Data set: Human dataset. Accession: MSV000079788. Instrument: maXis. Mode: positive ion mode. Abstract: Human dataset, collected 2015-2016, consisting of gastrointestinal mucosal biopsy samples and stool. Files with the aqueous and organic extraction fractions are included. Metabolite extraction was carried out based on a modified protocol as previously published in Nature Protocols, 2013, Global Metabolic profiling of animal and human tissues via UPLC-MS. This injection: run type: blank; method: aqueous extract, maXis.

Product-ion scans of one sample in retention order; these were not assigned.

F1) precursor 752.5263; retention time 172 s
[
Mz:124.9954 height:5
Mz:131.0811 height:4
Mz:133.0945 height:3
Mz:147.1103 height:3
Mz:171.1107 height:4
Mz:184.0657 height:100
Mz:185.0681 height:20
Mz:186.0698 height:9
Mz:203.1705 height:4
Mz:269.2161 height:3
Mz:294.3030 height:6
Mz:307.2876 height:6
Mz:337.2591 height:3
Mz:361.2587 height:35
Mz:362.2611 height:12
Mz:363.2725 height:18
Mz:364.2737 height:5
Mz:389.2867 height:3
Mz:392.2755 height:13
Mz:611.5120 height:4
Mz:613.5316 height:6
Mz:749.5884 height:4
]

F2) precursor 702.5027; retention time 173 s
[
Mz:97.0606 height:7
Mz:109.0954 height:10
Mz:135.1078 height:10
Mz:155.0016 height:8
Mz:184.0629 height:86
Mz:266.2712 height:7
Mz:279.2527 height:11
Mz:307.2804 height:8
Mz:311.2415 height:13
Mz:313.2550 height:33
Mz:314.2602 height:14
Mz:337.2560 height:12
Mz:339.2695 height:100
Mz:340.2734 height:27
Mz:364.2416 height:20
Mz:365.2436 height:12
Mz:390.2583 height:7
Mz:561.4934 height:11
Mz:562.4935 height:8
Mz:563.5058 height:30
Mz:564.5072 height:15
Mz:565.5173 height:11
]

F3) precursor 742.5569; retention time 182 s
[
Mz:184.0709 height:100
Mz:603.5261 height:11
Mz:604.5277 height:3
Mz:605.5403 height:16
]

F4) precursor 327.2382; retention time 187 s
[
Mz:103.0793 height:10
Mz:105.0721 height:10
Mz:111.0914 height:13
Mz:113.1330 height:11
Mz:121.0080 height:12
Mz:124.0909 height:13
Mz:137.0962 height:12
Mz:142.1364 height:12
Mz:186.2269 height:11
Mz:193.1005 height:11
Mz:195.2138 height:12
Mz:207.8888 height:11
Mz:208.2673 height:11
Mz:209.2035 height:10
Mz:220.9092 height:11
Mz:230.1508 height:13
Mz:235.8947 height:10
Mz:243.2323 height:11
Mz:256.2694 height:15
Mz:285.2870 height:14
Mz:325.2150 height:19
Mz:327.2382 height:100
]

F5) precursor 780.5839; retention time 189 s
[
Mz:109.1014 height:4
Mz:119.0815 height:3
Mz:124.9990 height:3
Mz:135.1172 height:3
Mz:146.9814 height:34
Mz:184.0730 height:100
Mz:185.0767 height:5
Mz:186.0794 height:4
Mz:341.3014 height:3
Mz:361.2735 height:7
Mz:387.2881 height:8
Mz:389.3034 height:17
Mz:392.2939 height:7
Mz:577.5161 height:6
Mz:578.5180 height:3
Mz:597.4855 height:5
Mz:599.4993 height:11
Mz:600.5054 height:6
Mz:601.5114 height:4
Mz:641.5876 height:4
Mz:723.4891 height:9
Mz:724.4893 height:7
]

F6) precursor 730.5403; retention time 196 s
[
Mz:107.0818 height:5
Mz:109.0975 height:6
Mz:135.1101 height:8
Mz:165.1562 height:6
Mz:184.0652 height:100
Mz:185.0667 height:5
Mz:265.2377 height:6
Mz:294.3030 height:9
Mz:307.2857 height:11
Mz:308.2833 height:5
Mz:337.2583 height:47
Mz:338.2607 height:11
Mz:339.2743 height:80
Mz:340.2773 height:17
Mz:341.2857 height:7
Mz:392.2745 height:25
Mz:393.2783 height:8
Mz:394.2750 height:5
Mz:589.5253 height:8
Mz:590.5336 height:6
Mz:591.5381 height:14
Mz:592.5568 height:4
]

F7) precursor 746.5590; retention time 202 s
[
Mz:124.9960 height:3
Mz:184.0670 height:100
Mz:185.0704 height:6
Mz:265.2442 height:2
Mz:339.2793 height:3
Mz:341.2923 height:2
Mz:603.5114 height:8
Mz:604.5117 height:5
Mz:605.5276 height:34
Mz:606.5298 height:14
Mz:607.5332 height:4
]

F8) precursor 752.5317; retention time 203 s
[
Mz:104.1047 height:7
Mz:105.0673 height:7
Mz:121.0949 height:9
Mz:131.0783 height:8
Mz:135.1129 height:8
Mz:171.1084 height:8
Mz:184.0667 height:100
Mz:185.0699 height:17
Mz:186.0724 height:15
Mz:203.1691 height:16
Mz:205.1194 height:8
Mz:294.3077 height:8
Mz:307.2866 height:9
Mz:313.2610 height:11
Mz:337.2581 height:13
Mz:361.2621 height:47
Mz:362.2625 height:13
Mz:363.2750 height:49
Mz:364.2761 height:10
Mz:392.2795 height:19
Mz:611.5144 height:9
Mz:613.5264 height:19
]

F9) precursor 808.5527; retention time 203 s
[
Mz:124.9959 height:4
Mz:137.1270 height:2
Mz:146.9758 height:18
Mz:184.0668 height:100
Mz:185.0716 height:4
Mz:207.9901 height:2
Mz:264.2544 height:3
Mz:341.2913 height:3
Mz:526.2985 height:2
Mz:603.5160 height:4
Mz:604.5214 height:2
Mz:605.5307 height:9
Mz:606.5433 height:4
Mz:625.4954 height:7
Mz:626.4896 height:2
Mz:627.5078 height:9
Mz:749.4846 height:5
Mz:751.4935 height:8
Mz:752.4958 height:3
Mz:808.5548 height:9
]

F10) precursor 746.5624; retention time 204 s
[
Mz:95.0833 height:2
Mz:109.0993 height:3
Mz:124.9969 height:3
Mz:184.0678 height:100
Mz:185.0708 height:8
Mz:265.2441 height:5
Mz:267.2589 height:3
Mz:308.2879 height:2
Mz:339.2787 height:3
Mz:341.2957 height:2
Mz:603.5160 height:9
Mz:604.5171 height:6
Mz:605.5294 height:35
Mz:606.5331 height:16
Mz:607.5361 height:6
]

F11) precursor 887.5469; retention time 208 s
[
Mz:105.0669 height:8
Mz:107.0787 height:6
Mz:125.0906 height:7
Mz:184.0683 height:12
Mz:190.1672 height:6
Mz:199.1420 height:6
Mz:267.2617 height:7
Mz:283.0129 height:34
Mz:283.9938 height:10
Mz:305.9757 height:7
Mz:341.2989 height:51
Mz:342.3029 height:10
Mz:429.3116 height:6
Mz:603.5250 height:6
Mz:605.5445 height:8
Mz:625.5009 height:11
Mz:626.5081 height:7
Mz:627.5234 height:100
Mz:627.6016 height:7
Mz:628.5286 height:38
Mz:629.5355 height:31
Mz:630.5424 height:16
]

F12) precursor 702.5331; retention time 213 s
[
Mz:104.1081 height:15
Mz:184.0706 height:100
Mz:185.0110 height:14
Mz:186.0705 height:15
Mz:239.2326 height:32
Mz:257.2400 height:14
Mz:265.2491 height:18
Mz:307.2915 height:21
Mz:308.2888 height:21
Mz:313.2674 height:55
Mz:314.2751 height:18
Mz:332.9568 height:14
Mz:337.2634 height:15
Mz:339.2831 height:85
Mz:340.2885 height:36
Mz:364.2568 height:18
Mz:373.1809 height:18
Mz:419.2724 height:14
Mz:427.0576 height:14
Mz:438.2829 height:19
Mz:563.5230 height:19
Mz:563.5392 height:15
]

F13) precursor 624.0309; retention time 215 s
[
Mz:393.9726 height:3
Mz:455.9852 height:4
Mz:457.9802 height:2
Mz:475.9948 height:3
Mz:477.9877 height:7
Mz:540.0043 height:11
Mz:558.0159 height:4
Mz:622.0287 height:100
Mz:624.0331 height:2
]

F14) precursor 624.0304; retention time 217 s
[
Mz:393.9687 height:5
Mz:413.9753 height:3
Mz:415.9710 height:3
Mz:455.9854 height:3
Mz:475.9922 height:5
Mz:477.9908 height:5
Mz:540.0054 height:16
Mz:558.0143 height:7
Mz:622.0290 height:100
Mz:624.0320 height:2
]

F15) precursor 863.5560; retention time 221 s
[
Mz:95.0880 height:10
Mz:97.0995 height:7
Mz:107.0811 height:7
Mz:133.0965 height:9
Mz:146.9404 height:8
Mz:149.1388 height:8
Mz:184.0734 height:32
Mz:245.2291 height:8
Mz:263.2385 height:10
Mz:267.2668 height:17
Mz:313.2737 height:8
Mz:319.2598 height:9
Mz:341.3058 height:7
Mz:601.5161 height:13
Mz:602.5228 height:8
Mz:603.5322 height:100
Mz:604.5380 height:52
Mz:604.6179 height:12
Mz:605.5463 height:32
Mz:606.5473 height:13
Mz:655.1923 height:8
Mz:813.1298 height:7
]

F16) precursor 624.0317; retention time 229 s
[
Mz:331.9543 height:2
Mz:393.9698 height:4
Mz:413.9759 height:2
Mz:415.9717 height:3
Mz:455.9844 height:4
Mz:475.9912 height:3
Mz:477.9906 height:7
Mz:540.0062 height:11
Mz:541.0062 height:2
Mz:558.0167 height:4
Mz:622.0290 height:100
Mz:624.0328 height:2
]

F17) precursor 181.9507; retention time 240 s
[
Mz:95.9483 height:9
Mz:96.9322 height:9
Mz:97.9427 height:8
Mz:97.9680 height:100
Mz:100.8897 height:9
Mz:100.9313 height:23
Mz:101.9499 height:9
Mz:109.9618 height:9
Mz:113.9388 height:9
Mz:113.9618 height:35
Mz:115.0512 height:9
Mz:116.9720 height:15
Mz:117.9490 height:8
Mz:120.9695 height:8
Mz:126.9683 height:24
Mz:128.9635 height:10
Mz:137.9687 height:15
Mz:140.9499 height:9
Mz:141.9211 height:8
Mz:141.9590 height:31
Mz:143.0796 height:11
Mz:150.1356 height:8
]

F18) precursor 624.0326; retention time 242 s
[
Mz:393.9712 height:3
Mz:413.9755 height:2
Mz:455.9861 height:3
Mz:475.9909 height:2
Mz:477.9876 height:5
Mz:540.0049 height:13
Mz:558.0143 height:4
Mz:622.0292 height:100
Mz:624.0323 height:2
]

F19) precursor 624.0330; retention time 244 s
[
Mz:393.9692 height:4
Mz:413.9758 height:2
Mz:415.9705 height:2
Mz:455.9866 height:3
Mz:475.9916 height:3
Mz:477.9886 height:4
Mz:540.0051 height:11
Mz:558.0147 height:4
Mz:622.0292 height:100
Mz:624.0329 height:3
]

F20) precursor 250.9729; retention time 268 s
[
Mz:114.9615 height:8
Mz:115.0511 height:7
Mz:115.9162 height:7
Mz:115.9601 height:100
Mz:117.9582 height:8
Mz:131.9748 height:9
Mz:133.1045 height:7
Mz:133.9670 height:15
Mz:143.9675 height:7
Mz:149.9042 height:7
Mz:167.9140 height:10
Mz:174.9045 height:8
Mz:178.9243 height:7
Mz:185.9256 height:24
Mz:187.0414 height:6
Mz:192.9263 height:6
Mz:198.8743 height:8
Mz:203.9379 height:8
Mz:226.9526 height:9
Mz:227.9689 height:6
Mz:228.9152 height:7
Mz:242.0206 height:7
]

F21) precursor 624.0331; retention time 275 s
[
Mz:331.9518 height:2
Mz:393.9695 height:3
Mz:413.9760 height:2
Mz:455.9872 height:3
Mz:475.9927 height:3
Mz:477.9886 height:4
Mz:540.0047 height:13
Mz:558.0146 height:4
Mz:622.0291 height:100
Mz:624.0312 height:2
]

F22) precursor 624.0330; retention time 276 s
[
Mz:393.9702 height:3
Mz:415.9714 height:2
Mz:455.9857 height:3
Mz:475.9925 height:3
Mz:477.9871 height:6
Mz:540.0054 height:13
Mz:558.0165 height:4
Mz:622.0291 height:100
Mz:624.0318 height:2
]

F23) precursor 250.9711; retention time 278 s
[
Mz:96.0807 height:7
Mz:97.9898 height:7
Mz:105.0670 height:9
Mz:113.9642 height:12
Mz:115.9597 height:100
Mz:116.9630 height:7
Mz:117.9585 height:10
Mz:132.1020 height:10
Mz:133.9700 height:18
Mz:144.9998 height:8
Mz:149.9043 height:8
Mz:149.9943 height:10
Mz:155.9724 height:8
Mz:156.9878 height:7
Mz:168.9348 height:8
Mz:170.9356 height:8
Mz:187.0550 height:10
Mz:196.1451 height:7
Mz:203.9366 height:8
Mz:207.0552 height:7
Mz:208.8869 height:8
Mz:226.8928 height:8
]

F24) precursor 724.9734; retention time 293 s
[
Mz:68.9415 height:19
Mz:152.0585 height:11
Mz:187.0550 height:12
Mz:206.0924 height:12
Mz:345.8878 height:12
Mz:351.9846 height:11
Mz:401.8035 height:11
Mz:524.1565 height:11
Mz:537.0500 height:11
Mz:584.6982 height:14
Mz:598.6423 height:15
Mz:598.7444 height:11
Mz:602.0350 height:17
Mz:603.0176 height:11
Mz:608.2861 height:13
Mz:642.5280 height:15
Mz:681.9525 height:20
Mz:682.9502 height:11
Mz:683.9562 height:16
Mz:701.9618 height:100
Mz:703.9491 height:53
Mz:711.9512 height:12
]

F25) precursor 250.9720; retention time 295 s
[
Mz:64.0217 height:8
Mz:90.8655 height:9
Mz:107.0629 height:11
Mz:115.9012 height:8
Mz:115.9597 height:100
Mz:116.9622 height:13
Mz:123.9543 height:8
Mz:131.9786 height:9
Mz:133.9701 height:32
Mz:134.9731 height:10
Mz:143.8960 height:8
Mz:151.1089 height:9
Mz:156.9853 height:10
Mz:159.0116 height:8
Mz:167.9151 height:19
Mz:167.9596 height:9
Mz:168.9787 height:9
Mz:177.9100 height:9
Mz:193.1252 height:9
Mz:195.1053 height:10
Mz:195.1247 height:10
Mz:211.9490 height:14
]

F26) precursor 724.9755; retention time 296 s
[
Mz:309.9530 height:12
Mz:337.1929 height:12
Mz:454.8932 height:12
Mz:474.3095 height:15
Mz:530.8469 height:14
Mz:534.7310 height:12
Mz:537.9441 height:12
Mz:546.0192 height:13
Mz:546.2886 height:15
Mz:555.8448 height:12
Mz:561.2614 height:16
Mz:583.0365 height:12
Mz:602.0257 height:22
Mz:609.7726 height:12
Mz:624.5421 height:16
Mz:652.3046 height:12
Mz:665.0889 height:13
Mz:683.9535 height:13
Mz:701.9591 height:100
Mz:702.9630 height:25
Mz:703.9573 height:54
Mz:713.9590 height:20
]

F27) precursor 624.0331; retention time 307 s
[
Mz:331.9532 height:2
Mz:393.9704 height:3
Mz:455.9861 height:3
Mz:475.9932 height:4
Mz:477.9886 height:6
Mz:540.0048 height:13
Mz:541.0061 height:2
Mz:558.0142 height:4
Mz:622.0291 height:100
Mz:624.0328 height:2
]

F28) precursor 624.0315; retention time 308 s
[
Mz:331.9534 height:2
Mz:393.9703 height:4
Mz:415.9713 height:3
Mz:455.9866 height:3
Mz:475.9931 height:3
Mz:477.9882 height:6
Mz:540.0057 height:14
Mz:558.0157 height:4
Mz:622.0292 height:100
Mz:624.0330 height:2
]

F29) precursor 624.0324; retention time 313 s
[
Mz:331.9533 height:2
Mz:393.9699 height:3
Mz:413.9759 height:2
Mz:455.9852 height:3
Mz:475.9931 height:4
Mz:477.9889 height:6
Mz:540.0054 height:11
Mz:558.0150 height:4
Mz:622.0289 height:100
Mz:624.0303 height:3
]

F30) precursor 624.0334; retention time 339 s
[
Mz:393.9702 height:4
Mz:413.9778 height:3
Mz:415.9714 height:3
Mz:455.9874 height:3
Mz:475.9928 height:4
Mz:477.9893 height:6
Mz:540.0054 height:15
Mz:558.0153 height:4
Mz:622.0295 height:100
Mz:624.0314 height:2
]
